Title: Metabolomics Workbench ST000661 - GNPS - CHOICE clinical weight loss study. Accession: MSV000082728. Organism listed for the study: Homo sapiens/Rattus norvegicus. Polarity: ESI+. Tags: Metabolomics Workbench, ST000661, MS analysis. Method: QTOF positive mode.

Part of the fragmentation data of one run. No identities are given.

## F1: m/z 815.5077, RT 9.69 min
++++ [above 70% of base peak] at m/z 519.441, 599.505.
+++ [30-70%] at m/z 468.409.
++ [10-30%] at m/z 184.074, 467.406, 517.421, 518.417, 520.437, 521.479, 575.498, 598.475, 600.512, 603.028, 797.056, 797.574, 799.680, 799.704.
+ [below 10%] at m/z 784.654.

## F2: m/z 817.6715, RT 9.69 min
++++ [above 70% of base peak] at m/z 519.439, 520.442, 600.505.
+++ [30-70%] at m/z 599.502, 800.682.
++ [10-30%] at m/z 517.425, 518.427, 522.460, 602.520.
+ [below 10%] at m/z 263.237, 521.452, 546.458, 547.470, 548.474, 572.474, 601.518, 782.672, 815.119.

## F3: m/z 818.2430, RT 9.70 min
++++ [above 70% of base peak] at m/z 520.444, 600.506.
+++ [30-70%] at m/z 519.440, 800.683.
++ [10-30%] at m/z 518.428, 599.502, 602.521.
+ [below 10%] at m/z 263.237, 264.240, 517.425, 521.453, 522.459, 546.459, 547.472, 548.475, 572.474, 601.516, 782.672.

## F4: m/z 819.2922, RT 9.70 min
++++ [above 70% of base peak] at m/z 520.445, 521.445, 601.507.
+++ [30-70%] at m/z 519.435, 600.506, 801.684.
++ [10-30%] at m/z 518.428, 599.501, 602.519, 603.524.
+ [below 10%] at m/z 517.424, 522.453, 523.463, 548.473, 572.475, 573.476, 783.676, 817.709.

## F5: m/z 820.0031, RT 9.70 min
++++ [above 70% of base peak] at m/z 521.446, 522.450, 602.512.
+++ [30-70%] at m/z 520.442, 601.508, 802.688.
++ [10-30%] at m/z 519.435, 535.435, 600.505, 604.527.
+ [below 10%] at m/z 518.427, 523.462, 524.464, 549.477, 574.482, 603.522, 784.679, 817.114.

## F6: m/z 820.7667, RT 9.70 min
++++ [above 70% of base peak] at m/z 521.444, 522.447, 803.689.
+++ [30-70%] at m/z 520.438, 523.454, 601.510, 602.511, 603.516.
++ [10-30%] at m/z 519.432, 535.436, 536.438, 547.466, 575.500, 600.504, 605.530.
+ [below 10%] at m/z 574.483, 608.563, 785.675.

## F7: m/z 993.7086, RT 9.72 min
++++ [above 70% of base peak] at m/z 195.037, 993.722.
+++ [30-70%] at m/z 601.514, 607.564, 617.512, 905.714, 975.793.
++ [10-30%] at m/z 341.306, 605.549, 645.545, 976.808.
+ [below 10%] at m/z 116.971, 261.222, 277.217, 573.474, 603.532, 823.692, 824.667.

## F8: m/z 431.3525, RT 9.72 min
++++ [above 70% of base peak] at m/z 195.037, 237.084.
++ [10-30%] at m/z 116.969.
+ [below 10%] at m/z 134.979, 151.075, 152.990, 163.113, 164.084, 165.092, 166.096, 167.072, 167.097, 177.092, 192.113, 205.120, 206.127, 413.343, 413.371.

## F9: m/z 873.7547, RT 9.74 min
++++ [above 70% of base peak] at m/z 873.749.
+++ [30-70%] at m/z 589.483, 617.514.
++ [10-30%] at m/z 277.217, 577.518, 579.534, 591.497.
+ [below 10%] at m/z 279.233, 575.503, 576.507, 590.487, 599.501, 600.513, 616.499, 749.625, 855.735, 856.746, 870.970.

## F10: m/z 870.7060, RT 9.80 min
++++ [above 70% of base peak] at m/z 572.476, 573.479, 853.719.
+++ [30-70%] at m/z 571.472, 599.498, 600.506, 601.510.
++ [10-30%] at m/z 574.490, 575.495, 598.491.
+ [below 10%] at m/z 263.237, 338.277, 520.446, 597.487, 653.541, 835.709, 852.717, 867.984.

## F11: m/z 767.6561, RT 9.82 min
++++ [above 70% of base peak] at m/z 468.413, 494.429, 578.522.
+++ [30-70%] at m/z 467.410, 493.425, 522.460, 550.492, 577.519.
++ [10-30%] at m/z 496.444, 521.456, 549.487.
+ [below 10%] at m/z 465.393, 466.397, 495.441, 524.473, 552.506, 606.551, 750.667.

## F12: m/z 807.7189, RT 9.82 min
++++ [above 70% of base peak] at m/z 493.420, 495.436, 519.436, 547.466, 575.499.
+++ [30-70%] at m/z 521.454, 603.528, 807.714.
++ [10-30%] at m/z 183.174, 239.236, 263.235, 265.250, 491.403, 549.482.
+ [below 10%] at m/z 211.204, 245.224, 313.271, 577.508.

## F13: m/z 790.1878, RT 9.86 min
++++ [above 70% of base peak] at m/z 265.273, 519.435, 601.524.
+++ [30-70%] at m/z 264.263, 492.417, 495.439, 575.500.
++ [10-30%] at m/z 184.067, 185.081, 503.513.
+ [below 10%] at m/z 265.284.

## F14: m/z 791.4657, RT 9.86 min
++++ [above 70% of base peak] at m/z 495.445, 519.439, 575.505.
+++ [30-70%] at m/z 491.405, 493.420, 494.424, 602.523, 603.529, 606.547.
++ [10-30%] at m/z 492.412, 547.465, 547.485, 601.511, 605.583, 775.677.
+ [below 10%] at m/z 494.403, 520.453, 574.490.

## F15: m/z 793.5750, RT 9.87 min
++++ [above 70% of base peak] at m/z 496.444, 520.444, 576.506.
+++ [30-70%] at m/z 495.441, 519.441, 548.475, 575.503.
++ [10-30%] at m/z 491.409, 492.412, 493.425, 494.429, 547.471, 603.533, 604.537.
+ [below 10%] at m/z 263.237, 522.457, 578.521, 776.686.

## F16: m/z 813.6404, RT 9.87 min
++++ [above 70% of base peak] at m/z 813.638.
+++ [30-70%] at m/z 797.664.
+ [below 10%] at m/z 184.073, 262.255, 264.269, 308.294, 341.293, 473.357, 509.467, 517.431, 531.385, 531.424, 531.546, 547.446, 569.461, 599.494, 628.536, 795.645.

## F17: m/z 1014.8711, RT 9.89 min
++++ [above 70% of base peak] at m/z 1014.861.
++ [10-30%] at m/z 613.487, 685.613, 699.592, 963.835, 979.831.
+ [below 10%] at m/z 597.484, 631.494, 683.589, 687.621, 839.716, 865.727, 923.768, 961.815, 961.856, 996.856, 997.689, 997.840.

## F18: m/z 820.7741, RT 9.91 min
++++ [above 70% of base peak] at m/z 521.450, 522.460, 523.463, 603.525.
+++ [30-70%] at m/z 520.445, 602.522.
++ [10-30%] at m/z 519.441, 546.460, 547.465, 548.475, 549.479, 574.491, 575.495, 576.506, 577.509, 601.518, 803.702.
+ [below 10%] at m/z 818.122.

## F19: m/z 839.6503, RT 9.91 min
++++ [above 70% of base peak] at m/z 839.652.
++ [10-30%] at m/z 520.444, 521.450, 522.463, 523.463, 602.520, 603.527.
+ [below 10%] at m/z 519.441, 545.458, 546.458, 547.466, 548.469, 549.483, 561.483, 574.488, 575.500, 576.512, 577.515.

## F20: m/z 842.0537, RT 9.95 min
++++ [above 70% of base peak] at m/z 547.474, 599.508, 613.475.
+++ [30-70%] at m/z 505.493, 557.555, 561.448, 575.511, 600.524, 601.538, 823.700, 823.790.
++ [10-30%] at m/z 135.116, 263.250, 275.193, 277.215, 519.412, 559.347, 823.679.

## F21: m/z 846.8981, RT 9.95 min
++++ [above 70% of base peak] at m/z 548.475, 549.478, 600.507, 601.509.
+++ [30-70%] at m/z 547.471, 829.718.
++ [10-30%] at m/z 546.460, 599.503.
+ [below 10%] at m/z 263.238, 264.241, 550.490, 551.494, 573.481, 575.496, 577.509, 602.522, 603.524, 811.710.

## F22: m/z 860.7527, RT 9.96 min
++++ [above 70% of base peak] at m/z 860.742.
++ [10-30%] at m/z 547.472, 548.475, 549.478, 600.509, 601.509.
+ [below 10%] at m/z 546.466, 563.485, 573.490, 574.487, 575.499, 577.516, 599.503, 602.528, 603.527, 606.518, 829.727, 843.698.

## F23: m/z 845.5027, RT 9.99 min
++++ [above 70% of base peak] at m/z 547.471, 548.475.
+++ [30-70%] at m/z 599.502, 600.505, 828.714.
++ [10-30%] at m/z 545.455, 546.458, 549.486, 550.493, 571.472, 572.473, 575.503, 576.509, 827.710.
+ [below 10%] at m/z 573.484, 574.492, 601.518, 602.523.

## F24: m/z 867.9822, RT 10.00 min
++++ [above 70% of base peak] at m/z 593.513, 611.461, 849.686, 850.723.
+++ [30-70%] at m/z 523.467, 573.494, 587.460, 594.500, 594.522, 753.596, 849.726, 850.696, 850.764.
++ [10-30%] at m/z 263.257, 437.329, 551.504, 552.502, 570.449.

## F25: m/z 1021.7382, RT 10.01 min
++++ [above 70% of base peak] at m/z 599.503.
+++ [30-70%] at m/z 623.501.
++ [10-30%] at m/z 195.036, 337.274, 573.486, 933.745, 1003.830.
+ [below 10%] at m/z 203.182, 245.223, 263.233, 287.237, 619.528, 625.519, 649.527, 881.715, 903.732, 920.757, 933.785.

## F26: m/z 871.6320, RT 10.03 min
++++ [above 70% of base peak] at m/z 574.491.
+++ [30-70%] at m/z 573.487, 575.503, 576.506, 598.490, 600.507, 854.730.
++ [10-30%] at m/z 572.475, 597.487, 599.502, 602.520.
+ [below 10%] at m/z 261.221, 337.274, 571.469, 601.520, 626.524, 836.718, 853.730.

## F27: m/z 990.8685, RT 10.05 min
++++ [above 70% of base peak] at m/z 990.864.
+++ [30-70%] at m/z 661.613.
++ [10-30%] at m/z 599.503, 615.496, 673.577, 939.835, 955.832.
+ [below 10%] at m/z 261.221, 277.217, 657.581, 663.627, 699.596, 815.716, 921.826, 937.831, 951.740, 972.872, 973.691.

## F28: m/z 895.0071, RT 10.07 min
++++ [above 70% of base peak] at m/z 549.487.
+++ [30-70%] at m/z 547.471, 575.503, 579.533, 597.487, 621.486, 877.726.
++ [10-30%] at m/z 573.488, 577.517, 593.511, 595.468, 599.503, 603.534, 621.541, 623.502, 649.515, 877.782, 879.733.

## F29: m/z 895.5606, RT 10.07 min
++++ [above 70% of base peak] at m/z 599.505.
+++ [30-70%] at m/z 549.487, 550.491, 613.489, 879.746.
++ [10-30%] at m/z 547.478, 575.499, 576.508, 597.484, 598.488, 600.504, 601.515, 615.504, 624.510, 877.724, 878.727.
+ [below 10%] at m/z 579.527, 649.530.

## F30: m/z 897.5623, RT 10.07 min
++++ [above 70% of base peak] at m/z 599.502, 600.506.
+++ [30-70%] at m/z 880.746.
++ [10-30%] at m/z 597.486, 598.490, 601.517, 602.521, 879.742.
+ [below 10%] at m/z 245.227, 261.221, 263.237, 319.264, 337.274, 547.470, 652.535, 861.733, 862.736, 894.922.

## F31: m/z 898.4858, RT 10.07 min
++++ [above 70% of base peak] at m/z 600.507.
+++ [30-70%] at m/z 599.503, 601.511.
++ [10-30%] at m/z 598.491, 602.522, 880.747, 881.751.
+ [below 10%] at m/z 261.222, 263.237, 264.241, 337.274, 338.277, 548.478, 597.487, 603.525, 652.540, 862.736, 863.739.

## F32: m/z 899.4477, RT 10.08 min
++++ [above 70% of base peak] at m/z 600.507, 601.511.
+++ [30-70%] at m/z 599.500, 881.750.
++ [10-30%] at m/z 602.517, 603.524, 882.752.
+ [below 10%] at m/z 263.238, 264.240, 337.273, 338.278, 548.480, 549.477, 597.487, 598.489, 604.533, 653.543, 863.735.

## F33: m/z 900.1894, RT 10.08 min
++++ [above 70% of base peak] at m/z 601.511, 602.514, 882.754.
+++ [30-70%] at m/z 600.506.
++ [10-30%] at m/z 599.498, 603.525, 604.529.
+ [below 10%] at m/z 263.237, 264.241, 337.273, 338.276, 339.284, 340.292, 550.484, 598.489, 864.736, 881.762, 896.919.

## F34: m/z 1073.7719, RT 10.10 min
++++ [above 70% of base peak] at m/z 195.036, 1073.772.
+ [below 10%] at m/z 114.952, 116.969, 134.980, 152.992, 601.551, 602.534, 603.528, 650.523, 701.401, 937.782, 1013.689, 1037.688, 1070.411.

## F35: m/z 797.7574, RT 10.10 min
++++ [above 70% of base peak] at m/z 497.445, 523.461, 524.465, 579.524.
+++ [30-70%] at m/z 495.438, 496.440, 498.452, 522.461, 552.493, 580.526.
++ [10-30%] at m/z 494.434, 525.478, 551.489, 551.510, 577.527, 578.519, 606.559, 608.561.

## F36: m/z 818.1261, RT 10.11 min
++++ [above 70% of base peak] at m/z 600.506.
+++ [30-70%] at m/z 520.439, 800.672.
++ [10-30%] at m/z 265.272, 495.466, 519.436, 523.472, 524.476, 547.469, 575.504, 599.503.
+ [below 10%] at m/z 184.073, 479.498, 561.568, 575.529, 577.520, 601.513.

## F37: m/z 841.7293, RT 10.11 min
++++ [above 70% of base peak] at m/z 841.721.
+++ [30-70%] at m/z 826.698.
+ [below 10%] at m/z 261.220, 262.254, 263.257, 264.271, 547.472, 559.464, 559.565, 575.502, 584.572, 585.583, 598.480, 599.503, 601.523, 656.576, 823.711, 838.977.

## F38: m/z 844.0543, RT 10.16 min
++++ [above 70% of base peak] at m/z 545.470, 549.479.
+++ [30-70%] at m/z 184.079, 546.470, 547.476, 561.472, 586.581, 615.501, 825.713.
++ [10-30%] at m/z 259.229, 262.245, 263.261, 264.267, 563.503, 569.452, 577.522, 601.511.
+ [below 10%] at m/z 577.415.

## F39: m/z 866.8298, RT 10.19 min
++++ [above 70% of base peak] at m/z 866.835.
++ [10-30%] at m/z 262.252.
+ [below 10%] at m/z 264.266, 340.363, 521.458, 528.487, 535.473, 549.487, 584.570, 586.586, 586.614, 610.576, 612.593, 612.619, 630.620, 864.064.

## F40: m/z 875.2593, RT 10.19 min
++++ [above 70% of base peak] at m/z 576.507, 577.510.
+++ [30-70%] at m/z 575.501, 600.507, 601.510, 857.751.
++ [10-30%] at m/z 599.504.
+ [below 10%] at m/z 263.236, 264.241, 338.279, 573.489, 574.490, 578.520, 579.523, 602.517, 603.525, 839.742, 871.991.

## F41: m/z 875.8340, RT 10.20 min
++++ [above 70% of base peak] at m/z 577.510, 578.513.
+++ [30-70%] at m/z 576.506, 600.506, 601.510, 602.513, 858.753.
++ [10-30%] at m/z 575.500.
+ [below 10%] at m/z 263.235, 574.491, 579.525, 580.530, 599.502, 603.526, 604.529, 840.742, 857.755, 873.012.

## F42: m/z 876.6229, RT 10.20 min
++++ [above 70% of base peak] at m/z 577.508, 578.512.
+++ [30-70%] at m/z 576.506, 579.516, 601.508, 602.512, 603.518, 859.752.
++ [10-30%] at m/z 575.501, 600.506, 858.753.
+ [below 10%] at m/z 265.242, 574.489, 580.528, 599.504, 604.531, 605.528, 874.008.

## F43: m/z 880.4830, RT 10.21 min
++++ [above 70% of base peak] at m/z 877.723.
+ [below 10%] at m/z 157.119, 575.490, 575.515, 577.536, 597.458, 597.481, 597.506, 599.507, 601.509, 621.475, 623.492, 623.608.

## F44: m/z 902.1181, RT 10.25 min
++++ [above 70% of base peak] at m/z 601.510, 602.517, 603.524, 604.527.
+++ [30-70%] at m/z 600.506, 884.767.
++ [10-30%] at m/z 599.500.
+ [below 10%] at m/z 263.237, 264.240, 265.249, 338.277, 339.286, 340.292, 605.538, 606.542, 866.756, 883.765, 898.934.

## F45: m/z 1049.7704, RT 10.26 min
++++ [above 70% of base peak] at m/z 195.036.
+++ [30-70%] at m/z 1049.769.
+ [below 10%] at m/z 116.969, 134.980, 168.984, 599.498, 604.525, 645.450, 727.453, 879.764, 891.748, 903.739, 906.778, 961.783, 989.781, 996.645, 1031.856, 1031.886.

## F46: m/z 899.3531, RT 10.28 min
++++ [above 70% of base peak] at m/z 601.519.
+++ [30-70%] at m/z 599.503.
++ [10-30%] at m/z 603.534, 881.760.
+ [below 10%] at m/z 263.237, 265.253, 337.274, 339.290, 549.488, 575.504, 597.487, 600.510, 602.525, 625.518, 653.549, 863.748, 882.760, 895.932.

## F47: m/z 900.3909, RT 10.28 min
++++ [above 70% of base peak] at m/z 602.522.
+++ [30-70%] at m/z 599.503, 600.508, 601.519, 882.762.
++ [10-30%] at m/z 603.530, 604.536.
+ [below 10%] at m/z 263.237, 337.274, 339.290, 550.492, 575.503, 576.506, 598.492, 625.518, 626.520, 864.755, 883.766.

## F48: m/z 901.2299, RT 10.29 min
++++ [above 70% of base peak] at m/z 601.513, 602.523, 603.527.
+++ [30-70%] at m/z 600.507, 883.767.
++ [10-30%] at m/z 599.500, 605.540.
+ [below 10%] at m/z 263.238, 339.289, 340.294, 576.505, 577.513, 598.493, 604.539, 626.520, 627.527, 865.754, 897.934.

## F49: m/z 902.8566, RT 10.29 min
++++ [above 70% of base peak] at m/z 602.515, 603.523, 604.529.
+++ [30-70%] at m/z 601.511, 605.534, 885.770.
++ [10-30%] at m/z 600.506.
+ [below 10%] at m/z 577.516, 578.514, 579.519, 599.498, 606.545, 607.541, 627.522, 628.528, 629.534, 867.765, 884.776.

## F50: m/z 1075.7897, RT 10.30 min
++++ [above 70% of base peak] at m/z 195.037, 1075.787.
+++ [30-70%] at m/z 979.776.
+ [below 10%] at m/z 116.968, 134.977.

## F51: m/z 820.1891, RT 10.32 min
++++ [above 70% of base peak] at m/z 520.446, 521.444, 522.452, 522.461, 523.470, 602.522.
+++ [30-70%] at m/z 522.483, 523.498, 549.466, 549.499, 576.495, 576.516, 602.499.
++ [10-30%] at m/z 135.113, 263.240, 521.463, 547.487.

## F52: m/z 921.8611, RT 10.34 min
++++ [above 70% of base peak] at m/z 921.868.
+++ [30-70%] at m/z 599.500, 624.504.
++ [10-30%] at m/z 262.252, 575.507, 576.505, 577.512, 600.505, 600.521, 623.511, 639.417, 641.508, 665.428, 665.452, 904.726, 904.757, 907.769.
+ [below 10%] at m/z 907.807.

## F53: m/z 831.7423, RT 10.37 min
++++ [above 70% of base peak] at m/z 831.738.
+++ [30-70%] at m/z 551.503, 575.503.
++ [10-30%] at m/z 549.485, 813.734.
+ [below 10%] at m/z 109.103, 149.133, 245.228, 263.238, 285.241, 313.280, 481.466, 482.453, 501.460, 501.490, 547.467, 577.515, 603.534.

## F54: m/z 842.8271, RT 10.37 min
++++ [above 70% of base peak] at m/z 842.834.
+++ [30-70%] at m/z 264.268.
++ [10-30%] at m/z 599.503, 825.697.
+ [below 10%] at m/z 109.116, 236.235, 277.219, 545.417, 547.471, 569.452, 586.581, 614.611.

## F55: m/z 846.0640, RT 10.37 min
++++ [above 70% of base peak] at m/z 548.474.
+++ [30-70%] at m/z 547.468, 600.510, 828.716.
++ [10-30%] at m/z 546.459, 551.502, 572.461, 574.490, 589.496, 599.509.
+ [below 10%] at m/z 149.130, 263.239, 277.223, 545.495, 575.500, 602.531, 603.511, 603.540.

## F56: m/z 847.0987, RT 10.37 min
++++ [above 70% of base peak] at m/z 549.486, 601.519.
+++ [30-70%] at m/z 547.473, 573.489, 575.499.
++ [10-30%] at m/z 844.087.
+ [below 10%] at m/z 81.071, 211.197, 545.454, 548.469, 551.504, 573.693, 577.519, 599.627, 603.522, 829.706, 829.727, 829.754.

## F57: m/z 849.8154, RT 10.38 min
++++ [above 70% of base peak] at m/z 576.506.
+++ [30-70%] at m/z 551.503, 552.506, 575.503.
++ [10-30%] at m/z 550.491, 604.538.
+ [below 10%] at m/z 239.236, 263.237, 264.240, 313.274, 547.471, 548.476, 549.487, 577.518, 578.520, 603.534, 832.746, 847.067.

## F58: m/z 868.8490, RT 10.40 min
++++ [above 70% of base peak] at m/z 868.849.
++ [10-30%] at m/z 262.253, 612.603.
+ [below 10%] at m/z 264.271, 392.388, 521.456, 551.512, 571.468, 599.504, 612.455, 614.610, 630.619, 683.590, 850.697.

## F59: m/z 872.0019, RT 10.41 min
++++ [above 70% of base peak] at m/z 574.492.
+++ [30-70%] at m/z 573.492, 600.500, 854.727.
++ [10-30%] at m/z 571.469, 575.503, 576.511, 587.473, 589.484, 598.497, 599.513, 614.477, 615.485, 615.511.
+ [below 10%] at m/z 264.244, 577.508, 577.530, 602.537.

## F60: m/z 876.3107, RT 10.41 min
++++ [above 70% of base peak] at m/z 576.507, 578.522, 602.523.
+++ [30-70%] at m/z 575.503, 577.518, 601.519.
++ [10-30%] at m/z 858.762.
+ [below 10%] at m/z 239.237, 263.237, 264.241, 265.253, 313.274, 574.492, 603.533, 604.534, 840.751, 873.005, 874.784.

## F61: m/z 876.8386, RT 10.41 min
++++ [above 70% of base peak] at m/z 576.507, 577.512, 578.523, 579.526, 602.523, 603.526.
++ [10-30%] at m/z 575.503, 601.519, 859.766.
+ [below 10%] at m/z 263.238, 264.242, 265.251, 266.257, 574.492, 604.538, 605.540, 841.754, 874.009.

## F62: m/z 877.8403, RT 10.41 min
++++ [above 70% of base peak] at m/z 577.512, 578.518, 579.527, 603.527, 604.530.
+++ [30-70%] at m/z 576.508, 580.529, 602.524.
++ [10-30%] at m/z 575.500, 860.770.
+ [below 10%] at m/z 264.241, 265.250, 266.257, 601.521, 605.545, 606.548, 842.761, 875.019.

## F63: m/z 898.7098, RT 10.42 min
++++ [above 70% of base peak] at m/z 551.503, 601.519.
+++ [30-70%] at m/z 599.504, 625.519, 881.760.
+ [below 10%] at m/z 239.238, 263.238, 265.254, 295.244, 313.254, 313.274, 577.519, 597.489, 600.508, 603.532, 863.754, 879.743, 898.716.

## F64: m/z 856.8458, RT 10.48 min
++++ [above 70% of base peak] at m/z 599.501.
+++ [30-70%] at m/z 856.849.
+ [below 10%] at m/z 240.267, 264.268, 535.510, 537.489, 559.496, 563.499, 573.481, 575.502, 577.518, 578.521, 585.528, 600.504, 600.602, 601.516, 839.740, 854.026.

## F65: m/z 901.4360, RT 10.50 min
++++ [above 70% of base peak] at m/z 601.518, 603.534.
+++ [30-70%] at m/z 599.504.
++ [10-30%] at m/z 551.503, 602.522, 604.538, 627.534, 883.775, 884.778.
+ [below 10%] at m/z 263.238, 575.502, 577.519, 589.518, 591.532, 600.506, 605.548, 628.537, 865.765.

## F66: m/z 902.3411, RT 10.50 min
++++ [above 70% of base peak] at m/z 602.521, 604.537.
+++ [30-70%] at m/z 600.506, 601.518, 603.534, 884.777.
++ [10-30%] at m/z 552.505, 599.504, 628.536.
+ [below 10%] at m/z 263.237, 551.502, 577.520, 578.521, 605.544, 606.555, 627.533, 866.767, 898.952.

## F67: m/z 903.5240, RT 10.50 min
++++ [above 70% of base peak] at m/z 602.520, 603.527, 604.535, 605.540.
+++ [30-70%] at m/z 601.512, 885.782.
++ [10-30%] at m/z 552.506, 600.507, 606.543, 628.539, 629.541, 886.780.
+ [below 10%] at m/z 553.510, 578.521, 599.499, 630.543, 867.769, 901.809.

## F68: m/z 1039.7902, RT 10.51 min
++++ [above 70% of base peak] at m/z 577.517, 627.530.
+++ [30-70%] at m/z 603.531, 629.548, 653.548.
++ [10-30%] at m/z 315.265, 339.290, 575.503, 599.499, 601.520, 625.517, 909.785.
+ [below 10%] at m/z 195.035, 265.251, 289.252, 891.786, 926.811, 1039.784.

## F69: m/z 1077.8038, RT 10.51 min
++++ [above 70% of base peak] at m/z 195.037, 1077.806.
++ [10-30%] at m/z 883.764.
+ [below 10%] at m/z 114.954, 116.969, 1017.703.

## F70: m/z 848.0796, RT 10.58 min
++++ [above 70% of base peak] at m/z 548.477, 550.490, 602.522.
+++ [30-70%] at m/z 547.474, 549.487, 574.490, 576.514, 601.521.
++ [10-30%] at m/z 573.492, 575.511, 830.733.
+ [below 10%] at m/z 263.237, 337.287, 551.515, 577.515, 578.524, 845.063, 845.108.

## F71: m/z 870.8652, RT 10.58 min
++++ [above 70% of base peak] at m/z 870.862.
++ [10-30%] at m/z 264.268, 573.488, 599.502, 614.623.
+ [below 10%] at m/z 392.388, 549.483, 571.477, 575.503, 586.594, 597.482, 601.513, 601.536, 613.493, 614.486, 625.507, 835.716, 853.727.

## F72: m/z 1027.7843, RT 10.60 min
++++ [above 70% of base peak] at m/z 195.036, 1027.785.
++ [10-30%] at m/z 116.968, 957.773.
+ [below 10%] at m/z 168.985, 603.534, 1010.719.

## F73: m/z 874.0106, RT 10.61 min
++++ [above 70% of base peak] at m/z 576.505.
+++ [30-70%] at m/z 575.502, 600.505, 856.743.
++ [10-30%] at m/z 574.490, 599.501.
+ [below 10%] at m/z 263.238, 264.242, 313.274, 573.487, 577.515, 578.529, 601.521, 602.522, 617.511, 838.738, 855.750, 871.008.

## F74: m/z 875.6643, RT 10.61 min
++++ [above 70% of base peak] at m/z 576.506, 578.521, 602.522.
+++ [30-70%] at m/z 575.503, 577.517, 601.518.
++ [10-30%] at m/z 858.760.
+ [below 10%] at m/z 263.236, 266.256, 573.483, 574.481, 574.702, 579.529, 600.505, 603.535, 604.535, 690.651, 873.016.
